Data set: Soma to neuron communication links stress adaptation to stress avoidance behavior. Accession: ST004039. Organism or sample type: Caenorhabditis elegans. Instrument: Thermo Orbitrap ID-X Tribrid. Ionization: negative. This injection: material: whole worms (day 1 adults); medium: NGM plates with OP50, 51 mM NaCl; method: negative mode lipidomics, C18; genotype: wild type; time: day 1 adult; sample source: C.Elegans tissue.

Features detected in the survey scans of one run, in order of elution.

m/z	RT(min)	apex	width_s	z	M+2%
498.2187	5.81	4.7e4	52	-	-
459.2700	5.83	3.2e5	8	-	-
591.5355	5.83	3.2e5	6	-	-
579.5355	5.83	1.3e5	8	-	-
475.3456	5.83	1.1e5	8	-	-
453.2336	5.83	6.3e4	82	-	-
462.2423	5.83	6.3e4	32	-	-
531.2442	5.83	5.3e4	36	-	-
353.1601	5.83	5.3e4	27	-	-
420.2316	5.83	5.2e4	24	-	-
309.1342	5.83	4.7e4	12	-	-
541.4469	5.86	2.3e5	8	1	-
882.5271	5.86	1.9e5	11	1	-
569.1912	5.86	1.3e5	12	1	-
413.3268	5.86	1.2e5	11	-	-
820.5126	5.86	7.9e4	12	-	-
257.2119	5.86	5.6e4	12	-	-
480.2082	5.86	5.6e4	12	-	-
415.2696	5.86	5.1e4	49	-	-
459.2957	5.86	4.9e4	21	-	-
551.2704	5.86	4.5e4	68	-	-
782.4965	5.88	1.9e5	8	1	-
703.4336	5.88	5.7e4	9	-	-
789.4705	5.91	7.9e4	6	-	-
856.5696	5.94	9.9e4	8	-	-
874.5797	5.94	8.7e4	18	-	-
757.4804	5.94	6.0e4	17	-	-
283.2502	5.94	5.5e4	12	-	-
555.4258	5.94	5.3e4	6	-	-
288.9978	5.96	6.8e4	18	-	-
455.2282	5.96	5.2e4	65	-	-
835.4516	5.99	2.8e5	8	1	-
429.3943	5.99	2.0e5	6	-	-
952.5301	5.99	1.4e5	9	1	-
390.3119	5.99	8.4e4	14	-	-
435.2594	5.99	6.7e4	402	-	-
455.2646	5.99	5.3e4	32	-	-
367.1758	5.99	4.9e4	18	-	-
425.2904	5.99	4.9e4	49	-	-
487.4361	6.01	2.2e5	8	-	-
473.2742	6.01	7.8e4	26	-	-
589.3220	6.01	5.4e4	8	-	-
563.3071	6.01	4.8e4	14	-	-
575.3431	6.01	4.6e4	56	-	-
455.3372	6.01	4.6e4	38	-	-
443.2271	6.04	1.6e5	11	-	-
506.2426	6.04	1.6e5	9	-	-
479.2233	6.04	1.4e5	8	-	-
507.2443	6.04	1.1e5	9	-	-
861.5027	6.04	1.1e5	12	1	-
603.3208	6.04	7.9e4	8	-	-
299.2225	6.04	7.8e4	30	-	-
515.2492	6.04	7.2e4	24	-	-
347.2070	6.04	7.0e4	20	-	-
587.3067	6.04	6.3e4	14	-	-
447.2401	6.04	6.2e4	6	-	-
385.2955	6.04	5.9e4	30	-	-
370.3040	6.04	5.7e4	24	-	-
346.2594	6.04	5.7e4	68	-	-
559.3482	6.04	5.5e4	21	-	-
261.1704	6.04	5.0e4	17	-	-
314.0097	6.04	5.0e4	18	-	-
507.2804	6.04	4.7e4	27	-	-
281.1028	6.04	4.6e4	50	-	-
415.3061	6.04	4.5e4	9	-	-
525.2499	6.06	3.4e5	9	1	-
427.2143	6.06	2.1e5	9	-	-
727.5181	6.06	2.0e5	9	1	-
359.1516	6.06	1.9e5	9	-	-
887.5006	6.06	1.8e5	8	1	-
565.2845	6.06	1.3e5	9	-	-
481.2193	6.06	8.0e4	11	-	-
557.2399	6.06	7.4e4	11	-	-
503.2682	6.06	6.4e4	9	-	-
397.3318	6.06	6.0e4	40	-	-
404.2003	6.06	5.9e4	18	-	-
467.3736	6.06	5.9e4	12	-	-
391.2332	6.06	5.9e4	40	-	-
535.3119	6.06	5.8e4	18	-	-
435.1867	6.06	5.3e4	67	-	-
471.2959	6.06	4.9e4	17	-	-
940.5302	6.09	4.2e5	11	1	16
431.3372	6.09	1.4e5	6	-	-
533.2601	6.09	1.2e5	21	-	-
844.5123	6.09	8.3e4	9	1	-
589.3047	6.09	8.0e4	11	-	-
834.4834	6.09	6.7e4	8	-	-
539.4677	6.09	6.4e4	41	-	-
301.0926	6.09	6.1e4	61	-	-
503.2132	6.09	6.1e4	18	-	-
519.3170	6.09	5.4e4	9	-	-
499.3270	6.09	5.1e4	29	-	-
439.3791	6.09	5.1e4	12	-	-
359.2434	6.09	5.0e4	20	-	-
339.2536	6.09	5.0e4	21	-	-
561.3278	6.09	4.6e4	21	-	-
258.1426	6.09	4.5e4	14	-	-
465.4308	6.11	2.6e5	32	-	-
369.3006	6.11	1.8e5	44	-	-
1022.5335	6.11	7.6e4	12	-	-
